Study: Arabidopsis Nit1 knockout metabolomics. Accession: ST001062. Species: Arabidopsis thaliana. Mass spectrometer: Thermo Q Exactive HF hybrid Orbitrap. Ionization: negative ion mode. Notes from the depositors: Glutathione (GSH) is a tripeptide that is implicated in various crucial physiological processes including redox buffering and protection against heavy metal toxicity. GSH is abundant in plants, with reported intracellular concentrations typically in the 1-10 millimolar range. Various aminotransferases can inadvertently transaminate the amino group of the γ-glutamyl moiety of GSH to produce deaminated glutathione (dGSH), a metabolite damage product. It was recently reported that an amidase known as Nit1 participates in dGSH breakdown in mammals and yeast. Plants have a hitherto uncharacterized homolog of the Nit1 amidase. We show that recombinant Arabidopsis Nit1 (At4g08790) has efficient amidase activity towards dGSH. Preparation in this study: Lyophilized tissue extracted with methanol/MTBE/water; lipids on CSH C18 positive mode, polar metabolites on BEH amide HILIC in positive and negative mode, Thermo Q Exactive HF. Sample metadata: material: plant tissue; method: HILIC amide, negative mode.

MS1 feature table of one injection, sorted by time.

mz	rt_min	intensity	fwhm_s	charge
85.028	6.60	1.2e6	2	-
100.932	6.60	8.4e5	16	-
250.036	6.60	5.4e5	5	1
279.051	6.60	3.7e5	3	-
550.063	6.60	3.1e5	2	1
407.193	6.60	2.3e5	2	-
566.037	6.60	2.1e5	2	-
263.023	6.61	3.5e6	3	1
250.094	6.61	7.9e5	4	1
361.187	6.61	3.6e5	2	-
369.083	6.61	2.5e5	3	-
163.039	6.61	2.1e5	4	-
94.924	6.61	1.4e6	2	-
217.029	6.61	8.0e5	3	-
562.134	6.61	6.8e5	3	1
526.157	6.61	4.5e5	2	-
156.846	6.61	3.5e5	3	-
477.260	6.61	2.6e5	2	-
142.025	6.61	2.1e5	4	-
168.831	6.61	2.1e5	4	-
208.934	6.62	2.8e6	3	-
337.105	6.62	2.6e6	2	1
112.987	6.62	2.6e6	4	-
233.030	6.62	2.4e6	5	-
72.992	6.62	2.0e6	2	-
71.012	6.62	2.0e6	4	-
228.037	6.62	1.7e6	4	1
175.024	6.62	1.7e6	4	1
136.891	6.62	1.5e6	7	-
161.045	6.62	1.4e6	13	-
108.901	6.62	1.3e6	2	-
147.029	6.62	1.2e6	4	-
145.013	6.62	1.1e6	4	-
96.968	6.62	1.0e6	3	-
214.996	6.62	1.0e6	5	-
115.002	6.62	9.9e5	3	-
226.012	6.62	9.2e5	4	-
133.013	6.62	8.5e5	4	-
215.033	6.62	8.0e5	4	-
185.031	6.62	8.0e5	3	-
389.125	6.62	7.9e5	4	1
149.023	6.62	7.8e5	4	-
101.023	6.62	7.7e5	7	-
183.015	6.62	7.6e5	3	-
219.014	6.62	7.2e5	3	-
158.846	6.62	7.1e5	5	-
247.072	6.62	6.9e5	3	-
83.013	6.62	6.6e5	4	-
179.107	6.62	6.5e5	3	-
87.007	6.62	6.0e5	4	-
135.894	6.62	5.7e5	7	-
84.768	6.62	5.5e5	4	-
161.841	6.62	5.4e5	4	-
367.094	6.62	5.1e5	2	-
194.905	6.62	4.7e5	3	-
164.047	6.62	4.7e5	3	-
80.974	6.62	4.7e5	4	-
236.929	6.62	4.6e5	2	-
373.081	6.62	4.5e5	2	-
165.040	6.62	4.2e5	4	-
170.832	6.62	4.1e5	5	-
224.028	6.62	4.0e5	6	-
130.888	6.62	3.8e5	3	-
154.849	6.62	3.6e5	3	-
166.835	6.62	3.5e5	4	-
216.051	6.62	3.5e5	3	-
215.020	6.62	3.5e5	4	-
168.835	6.62	3.4e5	4	-
208.037	6.62	3.4e5	4	-
97.028	6.62	3.3e5	4	-
212.927	6.62	3.3e5	3	-
127.039	6.62	3.3e5	5	-
286.912	6.62	3.3e5	3	-
115.920	6.62	3.2e5	11	-
84.777	6.62	3.2e5	3	-
121.028	6.62	3.2e5	4	-
144.922	6.62	3.1e5	40	-
427.161	6.62	3.1e5	3	-
228.010	6.62	3.1e5	3	-
217.108	6.62	3.0e5	4	-
181.017	6.62	3.0e5	4	-
145.061	6.62	2.9e5	4	-
329.101	6.62	2.7e5	2	-
238.927	6.62	2.6e5	2	-
84.769	6.62	2.6e5	4	-
157.036	6.62	2.6e5	3	-
228.980	6.62	2.4e5	4	-
195.033	6.62	2.4e5	4	-
247.004	6.62	2.4e5	4	-
207.030	6.62	2.4e5	2	-
171.029	6.62	2.4e5	5	-
268.902	6.62	2.3e5	3	-
174.953	6.62	2.2e5	3	-
185.022	6.62	2.2e5	2	-
126.284	6.62	2.1e5	4	-
210.931	6.63	1.4e6	3	-
72.942	6.63	5.6e5	3	-
427.088	6.63	3.7e5	3	-
159.844	6.63	3.2e5	3	-
216.993	6.63	3.0e5	4	-
